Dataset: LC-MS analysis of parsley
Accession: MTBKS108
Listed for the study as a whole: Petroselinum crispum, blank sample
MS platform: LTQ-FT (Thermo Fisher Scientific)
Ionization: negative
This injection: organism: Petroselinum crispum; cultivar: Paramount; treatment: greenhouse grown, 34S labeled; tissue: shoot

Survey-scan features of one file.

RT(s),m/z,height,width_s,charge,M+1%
3272,535.240,6.5e4,23,1,26
3272,403.197,5.5e4,23,-,-
3272,919.300,3.2e4,14,-,-
3272,705.167,2.8e4,18,-,-
3272,661.176,1.9e4,18,-,-
3272,647.159,1.1e4,39,-,-
3277,993.361,5.7e4,18,1,46
3277,997.327,4.8e4,67,1,55
3277,873.244,2.8e4,23,1,43
3277,743.218,2.4e4,52,-,-
3277,1053.322,1.5e4,18,-,-
3277,717.203,1.3e4,18,1,48
3277,457.244,1.1e4,37,-,-
3281,951.330,1.3e5,37,1,55
3281,651.322,7.0e4,19,-,-
3281,771.382,4.3e4,23,1,45
3281,1285.480,1.5e4,32,-,-
3281,441.249,1.4e4,23,-,-
3281,727.394,1.1e4,23,-,-
3286,620.239,1.8e4,32,2,79
3291,531.281,9.8e4,23,1,30
3291,957.227,4.4e4,19,-,-
3291,619.165,2.0e4,19,-,-
3291,551.344,1.3e4,51,-,-
3291,593.319,1.2e4,23,-,-
3296,949.334,1.3e5,37,1,48
3296,435.224,3.0e4,18,-,-
3296,600.276,2.1e4,28,-,-
3296,627.228,1.9e4,29,1,34
3296,1015.264,1.7e4,19,-,-
3296,481.230,1.4e4,18,-,-
3300,669.145,2.7e4,24,-,-
3300,686.134,2.7e4,19,-,-
3300,284.033,2.7e4,19,-,-
3300,905.343,1.9e4,42,-,-
3300,723.063,1.9e4,19,-,-
3300,1025.288,1.8e4,24,-,-
3300,979.330,1.4e4,24,-,-
3300,659.115,1.2e4,19,-,-
3304,491.286,1.1e5,24,1,29
3304,535.276,5.0e4,20,-,-
3304,835.226,2.9e4,33,1,66
3304,637.215,2.0e4,19,-,-
3304,163.040,1.8e4,29,-,-
3310,943.267,5.0e4,24,1,53
3310,307.082,2.8e4,30,-,-
3310,427.140,2.0e4,30,-,-
3310,575.271,1.7e4,29,-,-
3310,577.192,1.6e4,24,-,-
3310,529.267,1.4e4,29,-,-
3310,791.239,1.4e4,29,-,-
3310,679.148,1.2e4,53,1,44
3310,533.200,1.1e4,20,-,-
3310,571.055,1.0e4,20,-,-
3315,779.218,3.4e4,30,1,43
3315,673.250,2.7e4,20,-,-
3315,1037.425,2.3e4,30,1,54
3315,659.274,1.1e4,33,-,-
3320,617.262,6.3e4,20,-,-
3320,371.125,2.9e4,26,-,-
3324,635.176,6.6e4,25,1,37
3324,437.239,2.7e4,25,-,-
3324,579.171,1.9e4,20,-,-
3324,483.246,1.5e4,20,-,-
3324,875.261,1.2e4,34,-,-
3330,313.072,2.3e4,25,-,-
3330,671.220,2.2e4,20,1,33
3330,1243.442,1.1e4,20,-,-
3335,721.178,1.1e5,32,1,43
3335,1003.247,9.2e4,20,1,52
3335,687.192,3.2e4,24,-,-
3335,679.353,2.1e4,24,1,38
3335,731.185,2.0e4,14,2,79
3340,677.188,3.7e4,32,1,33
3340,920.305,1.6e4,18,-,-
3340,947.211,1.2e4,18,-,-
3344,905.345,4.1e4,22,1,43
3344,839.203,3.2e4,20,1,50
3344,795.173,2.6e4,20,-,-
3344,637.155,2.4e4,15,-,-
3348,531.281,8.7e4,15,1,21
3348,781.293,4.6e4,20,1,40
3348,1147.460,3.7e4,15,-,-
3348,905.355,2.3e4,30,1,76
3348,1167.420,2.1e4,15,-,-
3348,1091.431,1.9e4,28,-,-
3348,715.091,1.5e4,23,-,-
3348,425.146,1.4e4,18,-,-
3348,659.258,1.2e4,18,-,-
3352,1211.276,4.7e4,21,-,-
3352,571.182,4.4e4,22,-,-
3352,509.182,1.6e4,25,-,-
3352,123.037,1.1e4,25,-,-
3355,349.093,1.3e5,29,1,20
3355,1424.352,3.9e4,10,-,-
3355,1227.229,1.8e4,17,-,-
3355,611.046,1.6e4,25,-,-
3358,163.040,1.1e5,29,1,9
3358,1169.187,4.7e4,17,1,58
3358,1207.278,4.5e4,20,1,58
3358,1394.834,4.0e4,13,2,117
3358,1144.287,3.0e4,13,2,143
3358,557.222,2.8e4,25,-,-
3358,655.109,2.4e4,26,-,-
3358,677.340,1.6e4,25,-,-
3358,556.985,1.5e4,25,-,-
3358,556.955,1.4e4,25,-,-
3358,315.729,1.3e4,46,-,-
3358,850.019,1.0e4,38,-,-
3361,739.210,2.3e4,25,-,-
3361,595.086,2.1e4,29,-,-
3361,111.428,2.1e4,21,-,-
3361,551.098,1.4e4,20,-,-
3361,641.089,1.3e4,29,-,-
3361,1121.269,1.3e4,18,-,-
3361,556.924,1.2e4,25,3,132
3361,1217.384,1.1e4,10,-,-
3361,557.390,1.1e4,29,-,-
3365,657.054,4.0e4,34,1,26
3365,579.114,3.1e4,34,1,33
3365,656.054,1.6e4,25,-,-
3365,535.123,1.3e4,20,-,-
3369,957.300,3.3e4,13,-,-
3369,679.354,3.2e4,22,-,-
3373,943.266,6.2e4,18,1,60
3373,819.235,6.0e4,21,1,41
3373,533.203,1.6e4,21,-,-
3378,919.303,5.6e4,18,-,-
3378,577.189,1.1e4,18,-,-
3383,539.213,2.9e4,13,-,-
3383,769.235,2.7e4,15,-,-
3383,951.331,2.4e4,21,-,-
3383,629.264,1.9e4,17,-,-
3383,785.234,1.8e4,15,-,-
3383,885.281,1.8e4,15,-,-
3386,829.219,6.2e4,20,1,41
3386,1103.270,3.2e4,20,-,-
3386,551.633,1.6e4,20,-,-
3390,747.249,3.9e4,12,-,-
3393,637.155,5.4e4,19,-,-
3393,653.127,4.0e4,19,-,-
3396,1269.303,5.3e4,16,-,-
3396,669.089,3.5e4,19,-,-
3396,1287.254,3.4e4,16,-,-
3396,1255.315,2.6e4,19,-,-
3399,1232.829,7.0e4,13,-,-
3399,451.125,5.8e4,22,-,-
3399,615.448,3.0e4,22,-,-
3399,1230.757,2.4e4,16,-,-
3399,614.846,2.2e4,22,-,-
3402,1263.382,1.1e5,19,1,82
3402,676.291,9.0e4,16,-,-
3402,1292.466,8.0e4,13,-,-
3402,123.037,7.9e4,22,-,-
3402,571.182,7.1e4,25,1,32
3402,509.181,6.0e4,22,-,-
3402,553.174,4.6e4,22,-,-
3402,614.956,4.5e4,22,-,-
3402,425.146,4.4e4,25,-,-
3402,614.920,4.2e4,22,-,-
3402,615.522,3.2e4,22,-,-
3402,614.743,2.3e4,16,-,-
3402,123.238,2.2e4,22,-,-
3402,614.635,1.7e4,19,-,-
3402,389.126,1.6e4,19,-,-
3405,427.140,1.2e5,28,1,34
3405,675.193,1.2e5,22,1,31
3405,647.200,7.9e4,16,-,-
3405,615.413,4.7e4,28,-,-
3405,615.353,3.8e4,25,-,-
3405,614.883,2.8e4,25,-,-
3405,614.813,2.7e4,22,-,-
3412,943.263,8.8e4,19,-,-
3418,1351.839,1.2e5,19,2,85
3418,1032.274,6.9e4,19,-,-
3418,557.018,6.2e4,25,-,-
3421,557.299,3.9e4,36,-,-
3421,556.955,3.8e4,33,-,-
3421,513.224,2.9e4,23,-,-
3421,145.030,2.3e4,46,-,-
3425,307.082,6.3e4,47,-,-
3425,111.428,5.2e4,36,-,-
3425,557.359,2.7e4,29,-,-
3425,556.924,2.4e4,30,-,-
3425,556.891,1.8e4,33,-,-
3425,512.995,1.7e4,27,-,-
3428,1115.952,1.3e5,26,-,-
3428,1114.857,7.7e4,20,-,-
3428,557.221,7.7e4,39,-,-
3428,223.062,6.1e4,26,-,-
3428,1114.698,4.9e4,20,-,-
3428,1114.334,4.9e4,26,-,-
3428,1114.570,4.3e4,30,-,-
3428,789.282,3.9e4,24,-,-
3428,223.262,3.8e4,23,-,-
3428,513.264,2.0e4,30,-,-
3431,1116.753,1.2e5,26,-,-
3431,655.106,3.8e4,40,-,-
3431,556.867,3.2e4,33,-,-
3431,556.810,2.7e4,20,-,-
3431,557.328,2.4e4,33,-,-
3434,557.419,2.6e4,23,-,-
3445,1169.189,6.8e4,18,1,73
3445,1153.215,6.5e4,15,-,-
3445,1137.252,6.1e4,18,-,-
3448,675.194,7.2e4,16,-,-
3448,1207.280,7.1e4,26,-,-
3448,657.054,4.1e4,12,-,-
3448,611.050,3.2e4,21,-,-
3448,579.113,3.1e4,26,-,-
3448,656.053,1.8e4,21,-,-
3452,533.204,1.4e4,32,-,-
3457,787.246,1.1e5,23,-,-
3457,749.193,2.0e4,16,-,-
3457,815.236,1.4e4,40,-,-
3462,572.135,1.4e5,28,2,59
3462,1189.265,9.5e4,22,1,63
3462,587.141,6.0e4,33,1,30
3462,933.317,5.5e4,17,1,57
3462,543.151,2.8e4,28,1,30
3462,757.401,2.3e4,23,-,-
3462,829.219,1.7e4,51,1,44
3468,799.245,3.3e4,36,-,-
3474,571.146,2.9e4,27,-,-
3474,601.156,2.6e4,22,2,47
3474,1247.296,1.1e4,32,-,-
3480,731.182,4.2e4,20,-,-
3480,687.192,2.5e4,25,1,34
3480,437.240,1.5e4,14,-,-
3484,855.235,8.0e4,25,1,44
3484,811.245,2.0e4,25,1,31
3484,751.208,1.6e4,19,-,-
3488,833.249,1.3e5,25,1,40
3488,789.258,3.8e4,25,1,37
3488,563.141,2.0e4,579,-,-
3488,457.150,1.0e4,19,-,-
3498,599.251,7.6e4,23,1,38
3498,963.326,2.6e4,23,-,-
3498,861.243,1.8e4,34,1,43
3498,613.251,1.6e4,23,-,-
3498,645.259,1.2e4,23,-,-
3498,569.260,1.1e4,23,-,-
3505,817.255,6.5e4,24,1,41
3505,773.265,2.6e4,24,-,-
3505,659.234,2.3e4,29,1,32
3511,895.304,5.1e4,21,1,53
3511,717.240,1.7e4,23,-,-
3511,577.285,1.0e4,27,-,-
3517,943.266,1.0e5,25,1,54
3517,333.192,1.6e4,19,-,-
3517,643.130,1.0e4,36,-,-
3522,357.192,5.5e4,40,1,19
3522,307.082,4.1e4,25,-,-
3522,325.093,3.5e4,25,1,18
3522,427.140,3.1e4,25,-,-
3522,163.040,2.9e4,30,-,-
3522,936.446,2.7e4,13,-,-
3522,492.222,1.9e4,19,-,-
3522,315.181,1.4e4,40,-,-
3522,403.196,1.2e4,23,-,-
3526,933.326,1.0e5,18,-,-
3526,661.289,5.9e4,24,1,41
3526,587.140,4.5e4,24,1,28
3526,1206.335,3.5e4,18,-,-
3526,1135.383,2.4e4,18,-,-
3526,677.279,1.4e4,36,1,52
3526,800.250,1.2e4,43,-,-
3526,801.184,1.0e4,36,-,-
3534,857.250,8.1e4,21,1,45
3534,963.327,3.7e4,21,1,51
3534,813.260,2.3e4,21,1,36
3534,643.261,1.8e4,21,-,-
3541,903.307,4.1e4,31,1,51
3547,669.385,5.2e4,29,1,42
3547,673.306,4.8e4,16,-,-
3547,676.270,3.8e4,23,-,-
3547,950.317,1.4e4,16,-,-
3547,819.272,1.1e4,29,-,-
3547,675.267,1.0e4,33,-,-
3552,659.274,2.0e4,17,-,-
3557,863.256,1.1e4,22,-,-
3563,979.324,9.1e4,24,1,54
3563,779.182,6.0e4,24,1,40
3563,735.198,3.9e4,24,-,-
3563,831.234,1.4e4,24,-,-
3576,333.192,3.0e4,24,-,-
3576,755.385,2.8e4,24,1,50
3576,843.275,1.8e4,24,-,-
3576,782.236,1.6e4,18,2,79
3576,738.746,1.1e4,24,2,46
3576,291.182,1.1e4,24,-,-
3582,1231.349,4.3e4,86,1,61
3582,763.207,3.5e4,23,1,40
3582,555.281,1.3e4,23,-,-
3582,719.221,1.2e4,29,-,-
3582,577.286,1.1e4,35,-,-
3582,599.273,1.0e4,24,-,-
3588,1173.307,1.1e5,122,1,62
3588,767.182,1.9e4,21,-,-
3592,1117.271,7.1e4,94,1,28
3592,799.245,3.9e4,26,1,35
3592,937.311,3.9e4,26,1,48
3592,1017.438,2.8e4,20,-,-
3592,845.248,1.8e4,20,-,-
3597,1087.308,3.8e4,136,1,59
3597,349.093,2.7e4,31,1,20
3597,367.104,2.3e4,31,1,22
3597,469.151,2.3e4,31,1,29
3597,163.040,2.0e4,31,-,-
3597,611.050,1.6e4,20,1,28
3602,859.260,1.3e4,54,1,39
3608,667.166,2.9e4,20,-,-
3608,841.257,1.0e4,42,1,34
3612,737.359,8.4e4,21,1,36
3612,925.481,4.6e4,21,-,-
3612,691.355,3.4e4,21,-,-
3612,765.224,3.1e4,21,1,39
3612,307.119,1.6e4,30,-,-
3612,847.340,1.6e4,25,1,41
3612,721.237,1.1e4,25,-,-
3617,931.323,2.0e4,34,1,59
3617,858.255,1.6e4,25,-,-
3617,511.256,1.1e4,24,-,-
3623,615.673,2.2e4,29,-,-
3631,1011.310,1.1e4,29,1,26
3631,985.274,1.0e4,98,1,60
3636,583.258,1.1e4,54,1,44
3646,643.277,1.0e5,24,1,41
3646,659.273,2.3e4,24,-,-
3646,662.293,1.5e4,17,-,-
3651,564.155,2.5e4,68,2,65
3651,759.309,2.4e4,22,-,-
3655,799.243,3.1e4,32,1,38
3655,845.250,2.1e4,27,-,-
3655,586.151,1.8e4,70,-,-
3659,933.319,2.9e4,16,1,49
3663,605.151,1.3e5,15,1,32
3663,695.234,1.5e4,18,1,43
3670,747.211,1.1e4,27,-,-
3678,651.135,6.4e4,19,1,35
3678,359.208,2.2e4,19,1,19
3686,513.642,2.2e4,30,-,-
3690,839.202,1.1e4,19,-,-
3694,933.338,7.4e4,24,1,50
3694,889.350,1.3e4,24,1,44
3704,441.249,2.3e4,20,1,28
3704,813.223,2.0e4,20,1,47
3704,487.255,1.3e4,20,1,19
3704,507.273,1.3e4,202,-,-
3709,793.438,1.0e5,19,1,52
3709,839.443,2.1e4,19,1,51
3718,809.380,6.1e4,18,1,42
3743,557.259,5.9e4,18,1,32
3748,441.250,1.2e4,22,1,29
3751,481.257,1.9e4,169,-,-
3751,329.233,1.1e4,30,1,25
3761,1112.513,8.1e4,23,1,57
3761,1110.515,3.7e4,23,1,59
3774,242.176,2.9e4,29,1,13
3774,1009.331,1.2e4,20,1,55
3785,843.212,1.1e4,18,-,-
3796,643.261,1.4e4,20,1,37
3808,933.318,1.2e4,16,1,51
3812,269.046,9.5e4,29,1,17
3812,1032.493,7.4e4,29,1,53
3812,573.291,1.8e4,18,1,33
3821,1341.700,1.4e4,57,-,-
3825,1341.367,1.4e4,42,1,65
3825,1341.684,1.2e4,29,-,-
3829,1342.019,1.3e4,46,-,-
3840,761.208,4.8e4,36,1,42
3842,751.261,1.3e4,25,1,38
3842,657.256,1.1e4,21,1,37
3845,795.250,4.2e4,29,1,49
3845,659.274,2.5e4,18,1,37
3849,575.286,1.4e4,28,1,42
3853,910.436,1.3e4,18,-,-
3861,1002.482,7.7e4,37,1,55
3861,912.431,2.8e4,24,-,-
3867,703.166,9.3e4,32,1,39
3867,659.177,2.4e4,43,1,37
3873,1116.535,3.9e4,14,-,-
3873,1114.536,1.7e4,32,1,54
3881,617.166,2.6e4,29,1,37
3886,1194.564,1.4e4,29,1,54
3896,761.208,3.8e4,24,1,42
3906,363.181,4.5e4,31,1,23
3911,513.270,1.7e4,22,-,-
3911,559.276,1.3e4,22,-,-
3916,1141.490,2.3e4,28,1,61
3916,913.452,1.4e4,19,-,-
3923,703.166,7.9e4,42,1,40
3923,885.423,3.8e4,24,1,50
3923,659.177,1.9e4,42,1,35
3923,883.426,1.6e4,19,-,-
3935,423.252,1.8e4,320,-,-
3939,397.135,2.2e4,19,-,-
3939,617.166,1.8e4,30,1,33
3939,683.303,1.5e4,19,1,36
3939,710.323,1.1e4,19,1,39
